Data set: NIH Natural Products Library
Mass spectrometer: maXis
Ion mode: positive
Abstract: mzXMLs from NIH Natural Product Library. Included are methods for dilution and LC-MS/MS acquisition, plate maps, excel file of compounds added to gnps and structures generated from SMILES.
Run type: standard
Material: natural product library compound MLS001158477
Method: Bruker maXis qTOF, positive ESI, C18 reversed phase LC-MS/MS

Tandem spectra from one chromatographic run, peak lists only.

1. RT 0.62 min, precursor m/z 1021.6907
  192.870; 3
  308.374; 6
  309.168; 10
  395.283; 20
  499.867; 3
  533.618; 3
  681.687; 9
  687.666; 18
  737.644; 12
  749.262; 8
  766.720; 29
  792.599; 16
  831.750; 23
  844.229; 13
  896.308; 11
  943.972; 100
  944.775; 15
  944.984; 16
  945.081; 14
  945.644; 9
  946.005; 22
  946.048; 17
  957.031; 26

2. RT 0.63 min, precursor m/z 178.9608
  98.769; 15
  101.004; 100
  103.013; 31
  150.063; 3

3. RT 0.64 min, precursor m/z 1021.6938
  329.224; 2
  341.212; 5
  529.493; 21
  629.915; 2
  658.188; 19
  716.730; 10
  760.451; 8
  763.467; 9
  800.700; 7
  877.225; 2
  907.126; 11
  944.002; 100
  944.997; 32
  946.000; 11
  946.061; 6

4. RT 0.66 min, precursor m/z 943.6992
  503.525; 10
  512.814; 86
  531.363; 78
  560.801; 66
  562.806; 58
  604.403; 10
  636.767; 74
  663.781; 46
  665.479; 56
  686.816; 56
  696.704; 56
  702.790; 46
  744.710; 66
  842.479; 100
  863.673; 54

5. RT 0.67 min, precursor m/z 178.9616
  97.994; 24
  101.001; 100
  107.000; 21
  112.925; 15
  116.117; 11
  134.982; 17
  161.110; 14
  168.951; 15

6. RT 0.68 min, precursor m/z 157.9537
  97.996; 48
  106.988; 51
  116.001; 48
  116.964; 13
  133.978; 100
  138.995; 28

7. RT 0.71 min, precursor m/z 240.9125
  134.984; 85
  147.950; 53
  162.969; 100
  180.897; 36
  180.983; 33

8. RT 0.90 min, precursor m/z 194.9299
  108.018; 61
  138.960; 24
  156.958; 100
  157.163; 45
  158.917; 23
  192.950; 39

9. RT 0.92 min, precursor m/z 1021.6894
  108.965; 28
  475.789; 29
  519.479; 14
  528.495; 37
  551.517; 29
  577.777; 31
  624.681; 9
  705.790; 44
  741.748; 33
  822.981; 12
  830.557; 4
  836.792; 30
  896.923; 25
  914.388; 9
  920.368; 4
  930.018; 26
  935.013; 17
  937.126; 21
  943.995; 100
  944.721; 23
  945.002; 35
  945.982; 24
  950.296; 15

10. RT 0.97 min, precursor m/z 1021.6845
  502.108; 3
  630.504; 9
  630.974; 6
  631.814; 21
  673.399; 19
  684.190; 16
  710.785; 21
  731.748; 21
  772.606; 16
  787.688; 8
  805.715; 15
  921.002; 17
  930.126; 15
  943.877; 14
  943.982; 100
  945.000; 34
  946.012; 9
  973.461; 15

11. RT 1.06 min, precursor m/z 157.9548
  101.945; 16
  106.992; 87
  116.936; 98
  130.067; 56
  133.980; 100
  138.944; 31
  142.984; 73
  152.950; 76

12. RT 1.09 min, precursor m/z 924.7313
  237.953; 4
  247.925; 3
  268.949; 2
  330.964; 2
  433.933; 3
  433.951; 2
  449.962; 2
  453.952; 3
  531.198; 2
  565.961; 5
  677.977; 7
  678.966; 2
  789.991; 11
  790.999; 4
  922.010; 100
  922.401; 2
  923.010; 37
  923.174; 2

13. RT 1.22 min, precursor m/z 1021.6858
  166.857; 34
  215.832; 4
  384.312; 34
  527.046; 22
  527.990; 4
  580.728; 26
  622.697; 16
  670.865; 10
  672.867; 49
  744.091; 32
  753.109; 35
  881.988; 18
  942.569; 38
  942.972; 29
  943.978; 84
  944.020; 100
  944.981; 46
  945.106; 22
  945.957; 22
  946.006; 21
  968.828; 9

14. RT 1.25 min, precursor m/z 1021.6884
  210.165; 31
  232.238; 4
  471.898; 16
  529.493; 30
  536.864; 29
  578.840; 19
  585.808; 24
  688.350; 19
  745.944; 20
  773.071; 27
  792.763; 23
  793.385; 27
  847.802; 20
  862.544; 14
  880.736; 22
  943.970; 25
  943.985; 38
  944.009; 100
  944.999; 13

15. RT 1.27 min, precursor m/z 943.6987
  226.945; 100
  436.779; 54
  467.017; 20
  480.960; 17
  514.903; 63
  585.669; 22
  601.696; 67
  644.641; 48
  650.643; 59
  701.198; 28
  722.432; 28
  733.876; 94
  753.682; 80
  759.014; 57
  770.997; 67
  820.048; 70
  934.198; 24

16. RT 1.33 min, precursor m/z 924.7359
  175.990; 4
  247.934; 3
  321.926; 3
  362.910; 2
  367.825; 2
  430.393; 2
  431.945; 3
  433.929; 2
  433.954; 2
  451.956; 2
  454.939; 4
  545.963; 4
  565.960; 4
  603.969; 3
  638.486; 3
  657.983; 4
  675.982; 4
  677.970; 11
  678.965; 4
  743.034; 2
  789.987; 14
  790.995; 3
  807.973; 4
  919.783; 2
  920.997; 3
  922.010; 100
  922.140; 3
  923.011; 25

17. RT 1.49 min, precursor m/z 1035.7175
  175.037; 43
  202.056; 10
  438.207; 16
  474.179; 37
  553.857; 46
  578.174; 26
  589.214; 27
  634.479; 11
  635.110; 27
  755.853; 8
  755.892; 22
  778.943; 5
  943.247; 32
  943.963; 100
  944.030; 25
  945.013; 26

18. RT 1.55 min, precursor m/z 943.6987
  256.966; 82
  270.986; 82
  659.429; 49
  703.841; 100
  725.163; 49
  770.340; 13
  783.198; 44
  838.307; 31
  931.772; 44

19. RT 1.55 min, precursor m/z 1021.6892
  175.035; 24
  244.102; 3
  337.103; 28
  436.533; 3
  528.486; 15
  588.147; 18
  792.768; 20
  809.680; 8
  828.620; 17
  865.856; 14
  939.730; 3
  942.581; 23
  943.991; 100
  944.128; 20
  944.965; 21
  945.021; 21
  945.082; 7
  946.012; 12
  995.926; 15

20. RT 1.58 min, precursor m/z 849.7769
  195.059; 38
  276.965; 51
  366.144; 5
  384.788; 22
  393.856; 5
  408.964; 25
  430.805; 32
  502.103; 54
  539.690; 37
  568.761; 21
  596.775; 35
  666.717; 37
  675.979; 38
  807.998; 100
  808.978; 36
  809.016; 24
  810.042; 13

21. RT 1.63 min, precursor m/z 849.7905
  107.964; 17
  135.005; 29
  234.966; 37
  348.973; 28
  401.927; 5
  426.450; 5
  434.494; 37
  488.822; 32
  502.742; 31
  532.980; 44
  543.957; 27
  584.947; 30
  599.403; 30
  603.699; 34
  632.760; 44
  635.953; 33
  640.892; 29
  654.996; 39
  664.904; 17
  696.001; 32
  808.008; 100
  813.133; 13

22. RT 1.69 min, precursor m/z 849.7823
  101.003; 38
  187.055; 24
  243.937; 26
  410.874; 21
  436.796; 28
  450.465; 34
  487.780; 41
  516.866; 11
  535.814; 26
  559.944; 10
  601.102; 16
  656.637; 31
  684.872; 32
  687.448; 34
  691.990; 24
  695.996; 38
  807.677; 9
  808.009; 100
  808.998; 21
  816.491; 15
  844.705; 20

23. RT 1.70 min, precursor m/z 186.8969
  100.889; 41
  116.968; 100
  152.948; 30
  155.084; 36
  185.049; 37

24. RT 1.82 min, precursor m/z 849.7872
  158.863; 5
  235.088; 12
  280.895; 46
  366.994; 32
  377.852; 33
  385.238; 8
  479.730; 10
  483.832; 12
  490.554; 25
  540.746; 29
  540.926; 20
  566.817; 20
  581.822; 33
  634.765; 34
  673.653; 33
  693.955; 28
  737.828; 37
  787.661; 21
  791.464; 5
  808.000; 100
  808.993; 41
  812.583; 15
  813.258; 26
  814.002; 16

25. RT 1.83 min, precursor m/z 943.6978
  364.360; 86
  380.934; 100
  458.050; 59
  623.831; 57
  663.812; 50
  742.719; 34
  814.599; 34
  853.968; 45
  890.753; 11
  940.958; 89

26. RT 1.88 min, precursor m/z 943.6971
  101.001; 100
  312.087; 12
  494.857; 76
  514.827; 52
  558.147; 12
  630.725; 43
  634.775; 74
  749.684; 33
  901.627; 55
  929.964; 55

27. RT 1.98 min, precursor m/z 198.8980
  97.050; 17
  106.990; 21
  113.970; 34
  138.953; 39
  156.956; 23
  156.962; 18
  156.972; 28
  174.969; 100

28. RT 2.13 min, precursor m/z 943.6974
  381.450; 34
  403.945; 55
  424.468; 100
  559.760; 70
  579.928; 57
  600.018; 73
  714.856; 9
  738.949; 9
  799.176; 55
  816.821; 48
  818.887; 21
  820.733; 23
  863.574; 34
  869.527; 21
  870.043; 27
  870.536; 45
  884.829; 9
  928.811; 50

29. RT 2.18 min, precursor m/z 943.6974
  173.068; 92
  189.050; 96
  233.048; 87
  446.789; 70
  483.780; 79
  592.926; 100
  608.766; 77
  657.637; 49
  723.834; 43
  767.267; 62
  790.982; 55
  863.895; 62
  878.853; 47
  888.022; 66
  925.677; 55
  940.957; 85

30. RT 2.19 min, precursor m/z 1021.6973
  326.985; 21
  630.265; 6
  713.670; 6
  785.177; 59
  807.694; 29
  842.052; 32
  852.776; 38
  865.997; 34
  927.101; 18
  944.007; 100
  944.994; 44

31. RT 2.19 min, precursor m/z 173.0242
  134.947; 100
  138.958; 79

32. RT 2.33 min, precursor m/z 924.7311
  247.933; 2
  321.925; 2
  380.759; 2
  453.943; 4
  473.971; 2
  516.979; 2
  545.947; 3
  567.974; 2
  623.796; 2
  663.592; 2
  677.980; 11
  678.976; 3
  789.979; 10
  790.987; 3
  808.012; 2
  922.008; 100
  923.010; 29

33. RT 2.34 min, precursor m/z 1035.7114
  115.037; 100
  187.057; 40
  233.006; 5
  423.873; 36
  434.005; 14
  596.562; 5
  616.817; 29
  641.225; 41
  668.683; 35
  737.878; 5
  741.575; 28
  750.845; 36
  771.775; 5
  861.873; 33
  943.960; 36
  944.049; 41
  944.965; 39
  946.975; 36

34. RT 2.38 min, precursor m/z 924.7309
  195.961; 2
  229.878; 2
  257.960; 2
  322.935; 2
  330.971; 2
  409.943; 2
  431.946; 3
  443.346; 2
  454.927; 3
  526.950; 2
  565.964; 8
  638.969; 2
  670.397; 2
  677.975; 8
  695.959; 3
  789.986; 14
  790.143; 2
  790.993; 5
  825.381; 2
  843.352; 2
  921.383; 2
  921.439; 2
  921.738; 2
  922.012; 100
  922.142; 3
  922.210; 2
  922.368; 2
  923.008; 26

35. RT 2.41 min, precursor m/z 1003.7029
  240.984; 30
  493.701; 35
  513.752; 33
  527.754; 43
  545.932; 33
  657.780; 26
  677.708; 28
  678.688; 32
  682.749; 32
  688.695; 31
  714.659; 43
  729.269; 31
  732.643; 41
  756.434; 34
  765.779; 26
  789.974; 28
  791.026; 32
  807.450; 23
  810.972; 36
  815.569; 21
  872.040; 44
  884.881; 35
  895.636; 35
  933.724; 23
  943.999; 100
  944.986; 29
  945.994; 21
  956.429; 25

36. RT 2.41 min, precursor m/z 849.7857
  319.930; 39
  407.396; 30
  411.193; 23
  471.941; 29
  472.789; 36
  474.977; 5
  522.792; 34
  525.913; 26
  530.882; 27
  556.520; 29
  566.969; 36
  591.129; 5
  594.749; 28
  691.100; 35
  717.706; 24
  739.397; 22
  739.505; 8
  807.959; 23
  808.021; 100
  808.984; 20
  809.035; 19

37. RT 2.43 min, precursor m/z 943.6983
  337.937; 76
  427.898; 88
  507.501; 88
  520.986; 59
  532.759; 65
  561.744; 71
  639.145; 73
  651.913; 78
  674.159; 39
  698.739; 100
  713.675; 45
  738.786; 47
  806.243; 10
  820.978; 43
  901.979; 71
  922.029; 55
  922.489; 35

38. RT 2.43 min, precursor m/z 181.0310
  97.969; 100
  118.948; 44
  130.206; 6
  150.074; 62

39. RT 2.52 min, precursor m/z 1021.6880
  101.005; 20
  109.915; 5
  481.764; 17
  644.732; 35
  646.700; 23
  670.670; 48
  697.661; 24
  717.791; 29
  770.678; 28
  781.032; 20
  943.786; 27
  943.986; 100
  944.495; 13
  944.971; 30
  945.007; 60

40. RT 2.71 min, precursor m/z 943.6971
  329.036; 100
  420.720; 76
  476.745; 66
  480.022; 66
  553.258; 53
  593.677; 40
  594.735; 68
  605.770; 60
  606.299; 8
  628.088; 50
  654.976; 50
  678.310; 66
  689.458; 61
  696.763; 31
  749.738; 39
  784.993; 61
  793.654; 39
  806.631; 52
  869.010; 45

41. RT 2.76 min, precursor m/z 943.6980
  258.091; 12
  648.837; 50
  655.148; 12
  660.815; 85
  666.830; 100
  917.894; 32
  937.867; 12

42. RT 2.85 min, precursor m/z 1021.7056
  143.165; 34
  226.047; 18
  329.083; 73
  332.725; 100
  459.307; 52
  461.498; 48
  540.778; 62
  546.174; 38
  561.914; 36
  583.917; 43
  627.978; 61
  639.658; 27
  649.709; 52
  777.777; 45
  828.683; 34
  924.067; 82
  943.974; 84
  944.999; 70
  1000.441; 55

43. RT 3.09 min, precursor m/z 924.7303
  153.986; 2
  259.952; 2
  321.930; 2
  329.957; 2
  433.961; 2
  454.920; 3
  523.945; 2
  545.951; 5
  565.965; 5
  567.993; 2
  619.949; 2
  677.979; 10
  678.995; 3
  761.989; 2
  789.991; 9
  791.012; 5
  791.027; 3
  922.010; 100
  922.175; 2
  923.013; 27
  923.116; 2

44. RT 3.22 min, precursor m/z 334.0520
  141.906; 24
  149.059; 35
  175.069; 31
  177.092; 32
  178.071; 33
  190.064; 30
  191.061; 22
  200.890; 31
  203.072; 28
  204.076; 31
  205.084; 65
  218.082; 30
  218.104; 30
  220.099; 33
  227.110; 23
  233.109; 100
  234.119; 28
  236.914; 30
  238.076; 33
  245.109; 53
  250.962; 27
  271.983; 35
  273.133; 28
  288.159; 22
  290.171; 24
  295.195; 31
  316.138; 24
  317.135; 22

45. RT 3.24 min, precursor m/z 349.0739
  106.066; 75
  166.025; 100
  178.015; 92
  230.089; 83
  248.171; 25
  249.096; 90
  262.016; 10
  262.877; 21
  302.988; 85
  319.891; 94

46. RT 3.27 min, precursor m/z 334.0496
  128.046; 25
  134.919; 30
  148.074; 28
  162.031; 32
  163.041; 24
  167.882; 25
  170.065; 27
  175.067; 31
  176.056; 32
  176.081; 27
  177.071; 27
  178.060; 25
  184.056; 27
  187.066; 32
  203.063; 35
  205.073; 52
  206.077; 31
  215.096; 32
  218.080; 34
  227.104; 25
  233.109; 100
  236.074; 28
  236.149; 36
  242.133; 34
  261.130; 36
  289.147; 29
  290.168; 55
  331.217; 30

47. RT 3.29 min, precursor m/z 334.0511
  128.044; 21
  130.056; 15
  151.105; 16
  155.841; 16
  156.065; 19
  158.932; 17
  176.050; 19
  185.072; 16
  186.951; 14
  191.056; 19
  203.059; 40
  204.066; 15
  205.004; 16
  205.073; 31
  218.081; 18
  219.091; 27
  226.059; 15
  233.107; 100
  234.110; 31
  235.944; 16
  239.091; 16
  241.135; 16
  253.099; 17
  260.119; 15
  277.112; 14
  283.107; 15
  290.167; 35
  318.160; 14

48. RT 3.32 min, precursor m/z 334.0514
  108.134; 11
  135.043; 13
  139.999; 11
  144.040; 10
  150.069; 10
  156.060; 12
  164.054; 13
  176.073; 20
  177.084; 12
  185.073; 11
  187.066; 10
  189.061; 11
  190.071; 15
  192.083; 14
  203.062; 21
  203.902; 11
  204.066; 16
  205.080; 36
  219.089; 15
  231.047; 12
  233.105; 100
  234.112; 11
  245.110; 17
  274.095; 13
  286.092; 11
  290.167; 33
  316.147; 17
  317.142; 23

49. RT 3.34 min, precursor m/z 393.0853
  140.001; 48
  149.026; 61
  173.047; 77
  181.052; 54
  198.979; 66
  200.890; 32
  267.164; 41
  267.766; 20
  268.975; 89
  304.872; 100
  312.864; 82
  329.181; 75
  374.940; 66
  387.190; 59

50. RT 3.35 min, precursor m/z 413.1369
  105.072; 45
  131.979; 37
  144.081; 28
  149.018; 39
  156.030; 34
  177.124; 32
  186.987; 45
  213.130; 48
  213.872; 36
  219.095; 33
  225.138; 61
  233.066; 36
  233.103; 38
  244.115; 28
  288.142; 32
  289.821; 32
  291.174; 42
  292.071; 24
  332.221; 38
  334.161; 100
  336.161; 27
  338.153; 29
  345.257; 42
  379.881; 36
  401.724; 32

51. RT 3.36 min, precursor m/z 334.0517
  105.959; 8
  149.057; 8
  159.070; 7
  163.069; 11
  176.076; 20
  177.073; 11
  184.062; 7
  185.105; 7
  186.068; 12
  187.067; 8
  191.065; 17
  191.094; 13
  203.063; 26
  204.068; 29
  205.077; 34
  213.099; 11
  218.089; 12
  219.093; 14
  220.102; 7
  233.109; 100
  234.109; 16
  270.160; 10
  287.859; 7
  288.143; 10
  289.149; 7
  290.164; 31
  291.171; 14
  316.141; 25
